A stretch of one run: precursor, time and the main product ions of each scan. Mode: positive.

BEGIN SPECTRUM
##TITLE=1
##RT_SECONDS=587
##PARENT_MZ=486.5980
peak_mz        INTENSITY [%]
-----------------------------
365.1492       100
464.2485       23
442.2447       14
439.2642       13
470.3438       13
471.3377       12
469.2907       10
432.3387       9
333.0873       9
349.3259       8
373.1386       8
410.2077       8
312.3008       7
356.1905       7
457.1968       7
157.0994       7
275.1241       6
433.3104       6
233.0862       6
470.3835       6
204.2175       6
349.1740       6
END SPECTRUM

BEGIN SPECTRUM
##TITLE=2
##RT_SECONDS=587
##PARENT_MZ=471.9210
peak_mz        INTENSITY [%]
-----------------------------
349.1750       100
390.1910       53
391.1930       45
135.0856       39
390.2163       38
133.0831       34
349.1616       33
346.2458       21
443.2987       17
372.1713       15
345.1448       15
432.1947       13
384.0015       13
102.0703       12
112.1180       12
255.0416       12
399.1937       12
431.2564       12
432.1817       12
301.1468       11
445.2804       11
233.1899       11
END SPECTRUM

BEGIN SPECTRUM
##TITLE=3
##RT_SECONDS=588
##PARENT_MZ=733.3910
peak_mz        INTENSITY [%]
-----------------------------
733.3915       100
321.2500       7
594.6669       6
685.3821       5
539.0726       5
564.2526       5
403.2482       4
706.0330       4
415.1692       4
203.0692       4
453.2179       4
667.6563       4
268.1384       3
175.1419       3
437.6818       3
475.5167       3
490.8179       3
500.3046       3
530.1515       3
490.1405       3
330.1035       3
514.1273       3
END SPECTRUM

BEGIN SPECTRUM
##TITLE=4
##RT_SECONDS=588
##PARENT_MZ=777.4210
peak_mz        INTENSITY [%]
-----------------------------
777.4241       100
653.3904       6
724.7031       4
593.2979       3
425.8264       3
393.1723       3
365.1652       2
494.2773       2
316.1476       2
406.9997       2
177.1080       2
376.1858       2
736.9711       2
319.2306       1
719.3383       1
506.2439       1
720.3373       1
238.1707       1
375.2141       1
642.4218       1
293.2178       1
528.3874       1
END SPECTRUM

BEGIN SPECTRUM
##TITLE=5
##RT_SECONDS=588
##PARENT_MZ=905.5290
peak_mz        INTENSITY [%]
-----------------------------
905.5156       100
365.2788       8
478.2874       8
714.7228       5
516.0722       5
811.9789       4
883.3718       4
772.3605       3
809.6636       3
847.5609       3
703.9419       3
721.9292       3
876.7032       3
583.3042       2
861.2391       2
373.2691       2
187.2386       2
686.0278       2
759.4566       2
456.2705       2
687.2369       2
566.1423       2
END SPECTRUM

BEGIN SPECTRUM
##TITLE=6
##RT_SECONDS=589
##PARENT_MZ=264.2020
peak_mz        INTENSITY [%]
-----------------------------
207.0346       100
155.0947       65
221.1189       50
235.1344       43
236.1438       36
220.1202       27
117.9652       24
95.0860        23
67.0570        22
249.0579       21
234.1006       20
181.0948       19
231.1124       16
249.1610       16
135.1182       15
81.0706        14
107.0872       14
130.0459       14
187.1132       14
191.0065       14
208.0255       13
183.0332       13
END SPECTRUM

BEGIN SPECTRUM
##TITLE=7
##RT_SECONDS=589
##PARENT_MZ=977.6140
peak_mz        INTENSITY [%]
-----------------------------
977.6137       100
848.8962       6
948.9717       2
952.0569       2
934.4514       2
564.3186       2
834.9102       2
932.3347       2
946.4347       1
975.0010       1
893.4891       1
960.0132       1
349.2091       1
533.0082       1
828.3174       1
854.9581       1
922.0126       1
791.1707       1
657.2246       1
726.5518       1
305.1640       1
445.5235       1
END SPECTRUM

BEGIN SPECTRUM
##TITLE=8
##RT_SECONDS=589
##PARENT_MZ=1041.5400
peak_mz        INTENSITY [%]
-----------------------------
1041.5293      100
880.8372       3
995.3013       1
143.1101       1
626.3109       1
989.5150       1
961.9886       1
1020.2190      1
747.5520       1
987.3109       1
1005.5382      1
279.1234       1
618.0507       1
872.9893       1
187.0645       1
753.8036       1
990.2889       1
1009.9894      1
767.2408       1
1014.2084      1
565.2244       1
721.2835       1
END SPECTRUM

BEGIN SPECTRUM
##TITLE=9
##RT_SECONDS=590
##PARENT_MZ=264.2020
peak_mz        INTENSITY [%]
-----------------------------
207.0341       100
221.1324       46
221.1155       33
95.0873        28
249.0659       25
262.2169       18
94.0727        18
138.0630       17
191.0890       16
223.9793       15
109.1002       15
138.1299       14
122.1069       13
181.0655       13
248.1132       13
185.1368       12
235.1250       12
246.2188       12
247.1723       12
194.1520       11
77.0400        11
192.1511       11
END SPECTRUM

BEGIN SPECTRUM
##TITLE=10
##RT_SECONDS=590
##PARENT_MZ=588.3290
peak_mz        INTENSITY [%]
-----------------------------
430.7442       100
532.2911       100
277.0841       87
305.1444       85
235.1743       77
450.0493       74
532.7819       72
506.0629       69
273.1507       67
404.2265       67
353.7517       62
489.3576       62
302.1822       59
309.1296       59
387.1655       59
121.0768       56
125.0984       56
273.0056       56
283.1628       56
435.1945       56
532.2039       56
545.1933       56
END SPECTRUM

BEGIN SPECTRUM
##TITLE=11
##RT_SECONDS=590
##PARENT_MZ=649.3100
peak_mz        INTENSITY [%]
-----------------------------
649.3155       100
255.1684       19
509.4012       13
405.2684       6
410.8664       6
566.7955       5
605.2199       5
234.1509       4
371.1290       4
380.9598       4
384.6761       4
442.9786       4
610.2687       4
632.4551       4
133.0853       3
224.8904       3
261.1349       3
349.2256       3
465.2319       3
515.0703       3
606.5084       3
199.1373       3
END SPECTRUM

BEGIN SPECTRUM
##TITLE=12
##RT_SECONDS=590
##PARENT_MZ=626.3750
peak_mz        INTENSITY [%]
-----------------------------
488.2520       100
210.0881       66
482.3022       56
430.1168       50
249.1080       43
617.3609       41
318.2478       40
451.2589       38
99.0860        37
216.1313       37
344.1798       37
481.4442       37
586.3463       35
609.3826       35
161.1306       34
182.1537       34
239.1221       34
309.1333       34
381.0237       34
441.2447       34
201.0935       31
402.2491       31
END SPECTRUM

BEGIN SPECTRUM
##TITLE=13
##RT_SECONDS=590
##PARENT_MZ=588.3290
peak_mz        INTENSITY [%]
-----------------------------
253.1266       100
571.4741       90
461.4516       81
150.0688       67
148.0558       63
412.2892       62
508.2358       62
571.2107       58
124.0769       56
417.1692       56
543.2521       54
265.1730       52
459.2260       52
571.2915       50
119.0902       48
200.8898       48
343.1917       46
437.1322       46
570.3531       46
571.4309       46
311.2954       44
329.0343       44
END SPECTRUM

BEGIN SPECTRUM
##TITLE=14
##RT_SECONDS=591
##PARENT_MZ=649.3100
peak_mz        INTENSITY [%]
-----------------------------
509.3927       100
649.3008       60
509.3701       31
615.4125       30
133.0944       17
119.0764       13
589.3511       13
475.7906       13
609.2826       13
175.1349       13
513.7308       12
526.7615       11
618.3464       11
631.1537       11
199.1384       11
357.1521       11
373.1247       11
492.1082       11
622.2288       10
327.1292       10
626.8685       10
366.1775       9
END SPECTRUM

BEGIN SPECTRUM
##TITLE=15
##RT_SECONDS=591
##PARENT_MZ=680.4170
peak_mz        INTENSITY [%]
-----------------------------
278.1394       100
662.3723       82
601.4095       59
356.1657       57
662.3522       51
346.1962       40
117.0578       36
319.1790       36
364.2533       35
644.3878       35
457.1670       34
617.3679       31
366.0779       30
487.5649       30
498.2056       30
635.1347       30
340.2096       29
587.1915       29
266.1604       27
308.1919       27
566.1849       27
588.3326       27
END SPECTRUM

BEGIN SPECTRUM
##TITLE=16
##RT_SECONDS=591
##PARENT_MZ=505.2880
peak_mz        INTENSITY [%]
-----------------------------
383.1222       100
424.1544       41
277.0653       20
218.0694       20
424.1360       16
223.1132       15
420.2205       15
355.0861       14
161.0969       13
313.0416       13
317.2054       12
349.0444       12
312.1733       12
381.1036       12
133.1045       11
383.1443       11
424.9894       11
337.1671       11
366.2478       10
384.1288       10
280.1435       10
293.2327       9
END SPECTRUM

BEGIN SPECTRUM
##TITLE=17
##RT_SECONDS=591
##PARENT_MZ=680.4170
peak_mz        INTENSITY [%]
-----------------------------
479.2303       100
529.2709       65
310.1833       62
385.1911       59
103.0727       49
231.0758       46
509.1450       43
534.2010       43
465.1721       40
327.1703       38
395.2174       38
418.2238       38
253.1696       37
355.1442       37
383.1935       35
207.0705       33
443.1261       33
523.1283       33
171.0852       32
241.9414       32
299.1846       32
411.0861       32
END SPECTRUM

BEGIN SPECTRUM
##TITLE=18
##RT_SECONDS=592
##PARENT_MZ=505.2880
peak_mz        INTENSITY [%]
-----------------------------
383.1137       100
365.1529       80
483.3121       63
424.1618       55
424.1407       54
246.0956       53
347.0696       41
191.0290       35
390.1629       35
125.0995       34
424.7996       31
224.9425       30
249.1102       28
381.1110       28
254.9685       27
334.9967       27
335.1452       27
404.2498       27
111.0485       26
211.0981       26
458.2546       26
130.0506       25
END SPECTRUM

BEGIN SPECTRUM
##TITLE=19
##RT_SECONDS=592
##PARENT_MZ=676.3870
peak_mz        INTENSITY [%]
-----------------------------
676.3970       100
622.7994       9
599.3576       6
465.2031       5
601.3948       5
451.1921       5
319.1267       5
453.1479       5
452.1967       4
121.0649       4
414.2127       4
617.8568       4
637.2807       4
275.0886       4
321.0459       3
345.2624       3
570.3257       3
604.3765       3
417.0208       3
573.8338       3
97.0623        3
447.2292       3
END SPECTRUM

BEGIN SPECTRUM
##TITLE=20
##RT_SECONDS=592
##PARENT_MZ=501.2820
peak_mz        INTENSITY [%]
-----------------------------
319.1405       100
443.3033       81
457.7480       73
223.0941       67
305.1393       43
433.2477       43
483.4572       43
133.0845       40
275.1667       37
414.2496       37
455.2384       37
291.1479       36
275.1143       34
383.1473       34
474.2932       33
209.0685       32
107.0544       29
112.0422       29
119.0974       29
214.1020       29
299.0863       29
427.3200       29
END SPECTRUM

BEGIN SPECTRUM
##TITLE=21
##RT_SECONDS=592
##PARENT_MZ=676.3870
peak_mz        INTENSITY [%]
-----------------------------
676.3772       100
275.0970       35
595.3770       32
355.2093       22
619.3165       16
110.0121       16
392.1188       14
497.2393       14
413.1191       13
480.2378       13
489.1082       13
638.3356       13
252.0900       13
451.1923       13
453.2036       13
556.4225       12
598.4890       12
133.0849       12
177.0973       12
371.1562       12
472.2508       12
547.3524       12
END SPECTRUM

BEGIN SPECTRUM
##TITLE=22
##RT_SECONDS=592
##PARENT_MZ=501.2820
peak_mz        INTENSITY [%]
-----------------------------
319.1426       100
218.1548       40
420.3223       39
379.1675       37
402.3389       34
223.1302       29
357.2055       29
385.1257       27
306.1418       26
378.1340       26
420.3371       26
473.7039       26
350.1707       24
412.3700       24
457.3049       24
219.1781       23
377.1556       23
366.1519       22
390.1470       22
238.1560       21
389.2535       21
184.8082       20
END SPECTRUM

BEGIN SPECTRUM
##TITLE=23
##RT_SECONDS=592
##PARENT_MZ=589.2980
peak_mz        INTENSITY [%]
-----------------------------
589.2945       100
515.2239       40
188.1115       34
543.3344       33
474.2401       32
302.1815       27
295.1575       23
306.2144       22
207.0700       20
551.3886       20
524.2716       19
548.2614       19
344.2120       18
239.1261       17
334.0535       16
505.2628       16
87.0510        15
114.0634       15
236.1102       15
357.1412       15
477.4042       15
511.1601       15
END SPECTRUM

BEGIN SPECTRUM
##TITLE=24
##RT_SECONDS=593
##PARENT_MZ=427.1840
peak_mz        INTENSITY [%]
-----------------------------
391.2188       100
139.0741       57
265.2412       54
369.2778       46
138.9174       45
204.9995       45
210.0971       45
85.0388        43
386.9449       42
315.1312       40
370.1680       40
155.1530       39
202.1067       37
210.0892       37
223.9343       37
110.0331       36
123.1223       36
299.0314       36
345.3329       36
123.0051       34
221.1879       34
137.0988       33
END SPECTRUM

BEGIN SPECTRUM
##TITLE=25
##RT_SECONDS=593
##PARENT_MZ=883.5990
peak_mz        INTENSITY [%]
-----------------------------
883.5871       100
862.7915       10
599.7714       8
844.1068       6
303.2315       6
551.2762       5
843.4262       5
245.0868       5
777.2456       5
532.7447       5
796.5098       5
817.3553       5
720.1730       5
778.7366       5
581.2249       4
625.4611       4
691.0786       4
838.3016       4
271.1696       4
483.7094       4
640.8169       4
663.4550       4
END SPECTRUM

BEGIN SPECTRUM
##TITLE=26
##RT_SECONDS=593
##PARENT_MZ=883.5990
peak_mz        INTENSITY [%]
-----------------------------
883.5988       100
455.2388       4
270.2036       4
613.7616       4
249.2323       3
862.9619       3
175.0952       3
265.1139       3
684.3571       3
823.4064       3
874.4407       3
584.8685       3
850.1046       3
639.2816       2
415.1406       2
466.1879       2
499.7446       2
187.0437       2
849.3710       2
272.1082       2
471.1887       2
793.2655       2
END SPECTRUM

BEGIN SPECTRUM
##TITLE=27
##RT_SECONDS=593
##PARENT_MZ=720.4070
peak_mz        INTENSITY [%]
-----------------------------
297.1645       100
582.3243       80
457.2186       78
239.0911       76
440.2224       74
540.9135       72
563.7829       70
133.0865       63
383.1765       63
638.1497       61
91.0666        59
376.3004       57
494.2045       57
564.8680       57
589.0914       57
296.1055       54
501.2090       54
601.4259       54
441.2282       52
638.0566       52
209.1247       50
518.2480       50
END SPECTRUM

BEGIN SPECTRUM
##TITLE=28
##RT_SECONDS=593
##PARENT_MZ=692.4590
peak_mz        INTENSITY [%]
-----------------------------
366.9093       100
245.1597       74
692.4527       66
451.1996       54
352.6839       51
621.4271       49
133.0865       46
603.2922       46
634.4321       44
634.2722       43
672.8026       41
675.4085       41
172.1099       40
563.3269       38
626.2359       38
87.0468        37
470.2502       37
611.2320       37
651.1774       37
358.9038       35
452.1924       35
563.0544       35
END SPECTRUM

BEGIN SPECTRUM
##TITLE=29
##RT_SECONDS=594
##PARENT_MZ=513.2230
peak_mz        INTENSITY [%]
-----------------------------
196.0777       100
473.2980       87
450.8233       78
446.2393       73
177.1137       68
322.2495       60
369.2144       48
496.4729       48
438.2213       43
229.0670       41
413.2203       41
472.2676       41
101.0533       40
244.1389       40
311.1697       40
458.2242       38
314.1418       36
317.1454       36
426.2198       36
478.2350       36
236.9174       35
371.1634       35
END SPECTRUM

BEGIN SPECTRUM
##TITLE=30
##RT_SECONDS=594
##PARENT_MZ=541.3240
peak_mz        INTENSITY [%]
-----------------------------
524.3250       100
339.1685       97
241.2249       75
358.6552       61
404.1945       56
167.0403       54
483.2361       54
431.9786       49
470.7603       48
497.1229       46
281.2958       43
149.0689       41
299.2561       41
520.7233       41
533.3487       41
134.0909       39
228.2102       39
328.0906       39
343.9653       39
511.3163       39
133.0841       38
140.0743       38
END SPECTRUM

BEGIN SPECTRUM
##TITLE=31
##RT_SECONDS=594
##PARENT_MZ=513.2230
peak_mz        INTENSITY [%]
-----------------------------
393.2137       100
371.1690       81
345.1346       66
295.3053       62
188.0696       53
310.1557       47
294.2830       46
310.7926       44
198.1519       37
229.2164       35
453.2713       35
477.3656       34
307.1034       32
439.1096       32
123.1163       30
198.1594       30
477.2255       30
170.1592       29
263.2027       29
308.1331       29
322.2376       29
371.2005       29
END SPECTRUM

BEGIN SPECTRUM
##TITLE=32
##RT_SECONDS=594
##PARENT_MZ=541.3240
peak_mz        INTENSITY [%]
-----------------------------
541.3307       100
228.2161       7
519.7697       7
178.1153       6
244.1809       6
315.1828       6
505.2354       6
351.2591       6
442.8033       5
462.9261       5
496.1249       5
373.4289       5
394.1701       5
422.3184       5
431.2684       5
483.1416       5
133.0859       4
222.0285       4
279.0925       4
404.1607       4
175.1333       4
482.1827       4
END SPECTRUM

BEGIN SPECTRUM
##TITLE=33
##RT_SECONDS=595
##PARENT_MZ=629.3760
peak_mz        INTENSITY [%]
-----------------------------
609.3773       100
570.2407       73
570.4169       70
218.1403       67
503.3446       64
467.2735       57
459.0069       52
133.0917       48
140.0945       48
286.9185       44
290.8894       44
305.2550       44
101.0603       43
458.2293       43
337.1342       40
461.2542       40
531.7527       40
585.4236       40
146.1015       38
174.0948       38
542.2293       38
589.0097       38
END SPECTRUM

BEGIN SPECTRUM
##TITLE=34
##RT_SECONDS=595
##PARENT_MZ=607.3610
peak_mz        INTENSITY [%]
-----------------------------
543.3499       100
426.2401       73
566.1541       62
164.9355       58
394.0952       58
473.3873       58
511.3447       58
253.0899       55
560.2975       55
343.1626       51
561.0856       47
348.1278       45
375.2627       45
382.2220       45
261.1321       44
480.8758       44
240.1539       42
258.1486       42
367.1897       42
449.2618       42
138.0292       40
162.0970       40
END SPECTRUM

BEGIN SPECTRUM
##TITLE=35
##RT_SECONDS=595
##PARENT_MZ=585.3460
peak_mz        INTENSITY [%]
-----------------------------
227.2085       100
270.8992       100
187.1129       86
225.1360       78
269.1743       65
357.1649       65
514.3914       59
355.1289       57
567.4744       57
175.0382       55
373.1962       55
182.1527       53
287.0948       53
572.8821       53
284.1455       51
319.2082       51
544.3141       51
306.9098       49
503.0503       49
564.3317       49
256.1172       47
465.1350       47
END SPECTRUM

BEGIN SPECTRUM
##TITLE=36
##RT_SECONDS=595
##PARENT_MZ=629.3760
peak_mz        INTENSITY [%]
-----------------------------
404.1906       100
351.2261       88
187.1193       75
549.3123       74
612.2773       72
266.1095       68
477.2317       60
365.1867       51
568.4009       49
356.1475       47
201.0499       46
468.2142       44
597.2229       44
419.1179       42
557.2902       39
227.2065       37
341.7031       37
393.0571       37
433.1126       37
606.3839       37
345.2738       35
497.3169       35
END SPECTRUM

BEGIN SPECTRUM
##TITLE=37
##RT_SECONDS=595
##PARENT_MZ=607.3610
peak_mz        INTENSITY [%]
-----------------------------
385.1150       100
535.9470       80
529.2859       69
460.1842       56
589.3378       55
481.2520       48
373.2023       45
420.2079       45
175.1297       44
388.2576       42
303.1170       37
463.3311       37
466.3837       37
414.2335       35
493.8524       35
133.0768       34
367.2142       32
533.0255       31
385.1551       30
479.1540       30
132.0806       28
217.0485       28
END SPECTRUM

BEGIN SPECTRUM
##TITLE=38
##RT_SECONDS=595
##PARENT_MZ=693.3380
peak_mz        INTENSITY [%]
-----------------------------
273.2390       100
652.3948       59
588.6456       52
375.2055       49
390.1534       48
426.2220       48
434.2348       45
559.3519       41
177.1173       39
524.2791       39
573.4046       39
550.2194       37
272.9306       33
325.0444       33
584.3390       33
649.3624       32
652.2225       32
671.3701       32
677.4370       32
185.0544       31
334.1411       31
339.1612       28
END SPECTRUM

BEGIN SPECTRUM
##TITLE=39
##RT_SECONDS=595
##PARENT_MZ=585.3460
peak_mz        INTENSITY [%]
-----------------------------
220.8821       100
463.1046       73
133.0948       72
350.2471       53
333.1450       49
359.2178       46
578.0320       45
147.1328       42
279.1547       41
175.1026       40
443.7732       39
465.1295       39
450.3828       37
230.1647       36
339.1679       36
396.1787       33
489.2941       32
239.1764       29
542.2600       29
271.1391       28
437.2941       28
522.7337       28
END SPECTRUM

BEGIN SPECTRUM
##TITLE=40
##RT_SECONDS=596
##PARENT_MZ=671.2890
peak_mz        INTENSITY [%]
-----------------------------
355.1340       100
339.1587       16
483.2952       6
456.1597       6
356.1402       6
177.1141       6
373.2293       6
592.4095       5
339.1706       5
373.2182       5
206.8990       4
371.2605       4
457.2708       4
551.3151       4
589.9253       4
235.1492       3
445.2852       3
614.0523       3
473.2918       3
483.3521       3
175.1384       3
117.0901       3
END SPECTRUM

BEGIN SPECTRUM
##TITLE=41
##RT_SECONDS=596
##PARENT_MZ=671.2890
peak_mz        INTENSITY [%]
-----------------------------
355.1317       100
356.1353       17
269.1685       12
118.0908       10
551.3285       9
592.4114       8
227.2033       7
524.2466       7
630.3851       7
269.1600       7
358.2415       7
89.0649        7
233.1798       6
357.1248       6
591.4186       6
393.1586       6
464.2724       6
133.0865       6
259.1253       6
589.2008       5
177.1215       4
591.4385       4
END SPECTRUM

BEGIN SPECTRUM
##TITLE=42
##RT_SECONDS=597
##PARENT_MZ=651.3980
peak_mz        INTENSITY [%]
-----------------------------
637.3069       100
593.3686       85
335.2155       76
554.6509       73
510.2322       61
623.1077       61
318.1155       58
339.1540       58
336.1440       56
339.0074       51
541.4224       47
494.1873       46
239.1436       42
455.2818       42
553.4828       41
340.1653       39
417.7561       39
277.1201       37
341.1606       37
191.1282       36
628.2962       36
633.4008       36
END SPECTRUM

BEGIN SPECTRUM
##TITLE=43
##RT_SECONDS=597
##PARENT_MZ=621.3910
peak_mz        INTENSITY [%]
-----------------------------
481.3614       100
491.8069       17
492.1603       14
323.1496       12
245.1204       12
420.2557       12
117.0886       11
300.2720       11
313.1826       10
273.1537       9
177.1347       8
338.2365       8
408.2771       8
481.3347       8
539.4359       8
540.4673       8
477.3091       8
585.2147       8
587.3625       8
187.1113       8
577.3028       8
260.1682       7
END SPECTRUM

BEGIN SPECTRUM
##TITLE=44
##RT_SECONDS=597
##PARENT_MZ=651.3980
peak_mz        INTENSITY [%]
-----------------------------
449.0413       100
380.2151       60
527.0732       59
266.1314       57
397.2786       56
337.2467       41
355.1415       41
580.7673       41
117.0899       40
342.2689       40
512.2925       39
415.1215       37
175.1048       36
411.2830       33
476.3218       33
523.7739       31
633.1910       31
391.3391       30
275.2182       29
302.1663       29
313.2702       29
339.1681       29
END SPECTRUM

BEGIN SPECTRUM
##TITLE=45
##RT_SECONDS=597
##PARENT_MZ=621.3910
peak_mz        INTENSITY [%]
-----------------------------
481.3585       100
213.2050       31
527.1098       23
578.3938       23
291.2364       22
409.0898       21
272.0847       20
188.1057       19
337.2229       18
408.7806       17
592.3065       17
220.0819       17
235.1993       15
537.3019       15
95.0925        13
366.0886       13
263.1413       12
549.3516       12
288.1746       12
301.0835       12
335.1519       12
535.8970       12
END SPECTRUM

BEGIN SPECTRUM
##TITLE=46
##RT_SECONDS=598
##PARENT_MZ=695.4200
peak_mz        INTENSITY [%]
-----------------------------
655.3307       100
655.3093       32
656.3304       10
546.8349       9
340.1677       8
655.3720       7
549.2724       7
233.0513       6
371.1714       6
339.1616       5
678.4039       5
191.0783       5
339.1721       4
656.3530       4
562.2913       4
312.1676       3
523.2626       3
597.2304       3
472.2433       3
523.7802       3
601.4635       3
373.1593       3
END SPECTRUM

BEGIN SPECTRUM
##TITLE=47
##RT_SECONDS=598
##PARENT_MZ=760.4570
peak_mz        INTENSITY [%]
-----------------------------
133.0869       100
719.3517       97
639.3705       92
719.3294       90
720.3320       60
89.0588        53
225.1375       52
639.4000       51
225.1234       47
720.3546       46
373.2404       45
744.4423       45
644.7099       44
743.4221       44
221.1416       39
601.2613       37
703.2935       33
373.2179       32
105.0683       31
133.0784       28
471.1770       27
131.0886       26
END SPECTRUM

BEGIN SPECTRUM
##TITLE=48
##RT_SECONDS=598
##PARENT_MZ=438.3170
peak_mz        INTENSITY [%]
-----------------------------
227.2023       100
317.1784       15
317.1642       15
339.1703       9
317.1560       8
287.1635       8
371.1617       7
161.9760       6
123.0851       6
402.7831       6
397.2411       6
245.9402       5
317.1871       5
110.0352       4
196.0524       4
95.0870        3
321.1139       3
334.1963       3
258.7088       3
216.1378       3
379.2582       3
391.3046       3
END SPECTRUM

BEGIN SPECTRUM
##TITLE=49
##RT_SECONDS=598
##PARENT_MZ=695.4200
peak_mz        INTENSITY [%]
-----------------------------
655.3314       100
339.1573       16
437.3068       9
656.3322       8
677.3425       7
286.2184       6
563.3832       4
458.3018       4
406.1487       4
599.7921       3
80.0561        3
623.2676       3
590.0452       3
517.2874       2
426.0440       2
649.0735       2
523.2626       2
95.0845        2
331.2308       2
410.1688       2
469.2116       2
511.7534       2
END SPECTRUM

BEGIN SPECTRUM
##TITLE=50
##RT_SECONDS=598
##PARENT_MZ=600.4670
peak_mz        INTENSITY [%]
-----------------------------
311.2990       100
215.1275       79
210.0910       27
312.2985       14
216.1304       10
431.1239       8
117.0764       8
389.0806       7
519.0665       7
312.0499       5
216.1391       5
242.0975       5
596.2348       5
237.0664       5
555.3249       5
349.0248       5
204.1357       5
154.1012       4
274.1849       4
454.2407       4
501.2460       4
511.2260       4
END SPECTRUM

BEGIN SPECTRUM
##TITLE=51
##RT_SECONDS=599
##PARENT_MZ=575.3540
peak_mz        INTENSITY [%]
-----------------------------
334.1888       100
397.1920       95
520.2739       85
276.1735       60
317.2211       49
534.2961       48
419.2463       41
381.2017       40
79.0599        39
282.1217       39
87.0431        35
565.7307       35
350.1949       34
360.6619       34
507.7726       34
534.4616       34
558.2711       34
289.1602       33
529.3774       33
306.2455       32
209.1083       30
427.1845       28
END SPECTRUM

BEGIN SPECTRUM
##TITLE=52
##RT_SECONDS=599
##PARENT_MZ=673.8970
peak_mz        INTENSITY [%]
-----------------------------
486.3188       100
207.0691       88
387.1327       80
177.1159       73
633.4172       73
526.2786       67
470.2590       65
229.1645       60
528.3188       60
567.6669       55
428.2589       52
251.1142       48
369.0069       47
609.9828       45
89.0619        42
227.2039       42
476.1724       42
512.2402       42
620.9417       42
402.3368       40
371.1589       38
607.8858       38
END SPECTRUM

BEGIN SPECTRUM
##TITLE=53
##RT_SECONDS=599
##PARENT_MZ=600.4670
peak_mz        INTENSITY [%]
-----------------------------
311.2946       100
215.1291       96
432.1832       21
559.2954       19
311.3081       19
312.2991       18
256.1481       13
264.0792       11
558.4258       9
312.3198       9
559.3253       9
225.1287       9
429.1230       9
349.1593       8
433.2138       8
558.2806       8
206.1186       8
553.0769       8
489.2952       8
181.0902       7
197.1593       7
557.2719       7
END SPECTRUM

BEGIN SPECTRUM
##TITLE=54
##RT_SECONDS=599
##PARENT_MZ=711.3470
peak_mz        INTENSITY [%]
-----------------------------
711.3576       100
512.0318       6
472.2965       5
371.1565       5
702.8530       4
671.3118       4
455.2138       4
522.2668       4
119.0843       3
670.3817       3
702.4362       3
350.2507       3
456.2072       3
696.0235       3
670.3539       3
451.2530       3
504.2726       3
671.1731       3
155.9931       2
175.2050       2
466.2121       2
506.8879       2
END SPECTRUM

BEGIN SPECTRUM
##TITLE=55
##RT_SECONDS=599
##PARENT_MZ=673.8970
peak_mz        INTENSITY [%]
-----------------------------
667.7708       100
398.2512       73
547.6450       59
557.3992       53
602.2198       48
540.9863       46
626.3335       40
500.2994       38
627.3045       38
477.3768       37
271.1699       36
566.3486       35
570.3898       35
136.0910       34
613.4115       34
634.3782       33
471.3307       31
305.1391       29
654.6470       27
294.1512       26
501.7875       26
301.0285       24
END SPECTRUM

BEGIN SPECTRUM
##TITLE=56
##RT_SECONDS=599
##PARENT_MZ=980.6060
peak_mz        INTENSITY [%]
-----------------------------
980.6035       100
963.5601       9
964.5725       8
963.5982       7
133.0983       6
429.0956       5
373.2192       5
373.2377       5
131.0921       4
353.2137       4
89.0637        4
463.5301       4
965.5948       4
883.9901       4
939.2160       4
881.3273       4
178.1086       3
940.2112       3
816.9888       3
600.7996       3
962.7176       3
117.0914       3
END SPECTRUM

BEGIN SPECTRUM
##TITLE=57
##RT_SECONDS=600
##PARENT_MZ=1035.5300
peak_mz        INTENSITY [%]
-----------------------------
719.3511       100
719.3304       83
853.3593       45
720.3673       39
939.1090       33
887.4575       30
695.5908       29
771.0772       26
177.1057       25
339.1509       24
691.1993       23
789.2341       22
864.8902       22
892.3041       21
638.3391       20
1018.6030      20
299.1952       19
568.8514       19
778.2651       19
872.4681       19
872.7385       19
935.9285       18
END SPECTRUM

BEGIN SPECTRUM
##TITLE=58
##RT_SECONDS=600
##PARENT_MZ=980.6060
peak_mz        INTENSITY [%]
-----------------------------
133.0891       100
963.5740       57
964.5887       35
893.7284       29
313.1945       29
177.1127       27
967.3435       26
755.4087       25
441.2707       24
329.1880       22
840.9572       22
131.0730       21
610.3948       20
681.4070       19
806.8983       19
908.1325       19
720.3378       17
131.0892       17
265.1700       17
632.2686       17
688.3282       17
728.0341       17
END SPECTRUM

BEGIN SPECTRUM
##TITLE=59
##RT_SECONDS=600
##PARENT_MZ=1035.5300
peak_mz        INTENSITY [%]
-----------------------------
1035.5173      100
334.2034       15
719.3388       13
720.3441       13
1017.2463      9
589.3375       9
687.3353       8
931.4846       8
965.5188       8
96.0474        7
871.8062       6
947.1204       6
1026.9819      6
732.3568       5
710.3476       5
771.4362       5
945.4440       5
607.1849       5
717.3621       5
801.9528       5
476.1470       4
688.3214       4
END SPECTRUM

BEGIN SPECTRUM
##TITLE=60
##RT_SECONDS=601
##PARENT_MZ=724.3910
peak_mz        INTENSITY [%]
-----------------------------
724.3992       100
580.6309       2
683.4621       2
217.1961       2
663.9470       1
587.2394       1
523.2985       1
507.1017       1
643.2559       1
423.4048       1
511.2639       1
684.3895       1
227.9591       1
348.1903       1
428.2337       1
678.9548       1
716.8688       1
140.0557       1
699.2010       1
210.0887       1
446.2564       1
533.1388       1
END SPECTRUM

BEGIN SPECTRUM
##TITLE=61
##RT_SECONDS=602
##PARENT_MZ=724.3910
peak_mz        INTENSITY [%]
-----------------------------
724.3978       100
666.4449       3
520.1027       2
500.8239       2
303.1990       2
630.2924       2
603.0194       2
628.3765       2
715.4546       2
503.8957       2
580.3449       2
584.4327       2
551.2507       1
497.2379       1
530.2151       1
242.0969       1
199.1341       1
396.1932       1
616.2926       1
652.0216       1
548.7932       1
680.7214       1
END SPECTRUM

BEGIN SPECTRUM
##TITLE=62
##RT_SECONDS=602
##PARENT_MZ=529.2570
peak_mz        INTENSITY [%]
-----------------------------
365.1480       100
210.0924       17
406.1783       13
366.1519       12
210.0779       8
123.0436       6
237.1147       6
138.0750       5
324.3191       5
406.1671       5
283.1823       4
315.1567       4
429.2326       4
138.0665       4
211.0890       4
239.1325       3
407.1719       3
238.1143       3
369.1597       3
383.1589       3
138.0596       3
139.0686       3
END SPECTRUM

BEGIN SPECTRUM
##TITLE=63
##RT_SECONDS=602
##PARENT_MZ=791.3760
peak_mz        INTENSITY [%]
-----------------------------
443.2003       100
443.2213       60
791.3714       40
444.2117       24
228.2072       14
227.2014       12
233.1859       10
707.4012       10
350.2670       9
774.4193       8
444.2664       7
228.2147       6
644.2707       5
740.8428       5
417.2101       5
605.2938       5
619.3198       5
707.4434       5
775.5679       5
782.6720       5
422.0164       4
755.4794       4
END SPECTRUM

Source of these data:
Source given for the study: cover crops
Preparation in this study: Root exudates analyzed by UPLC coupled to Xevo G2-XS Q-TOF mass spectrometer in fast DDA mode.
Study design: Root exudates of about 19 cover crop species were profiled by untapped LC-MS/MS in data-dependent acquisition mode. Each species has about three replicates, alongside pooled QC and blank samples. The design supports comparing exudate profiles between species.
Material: root exudate
Data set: CoverCrop RootExudates LCMS/MS DDA
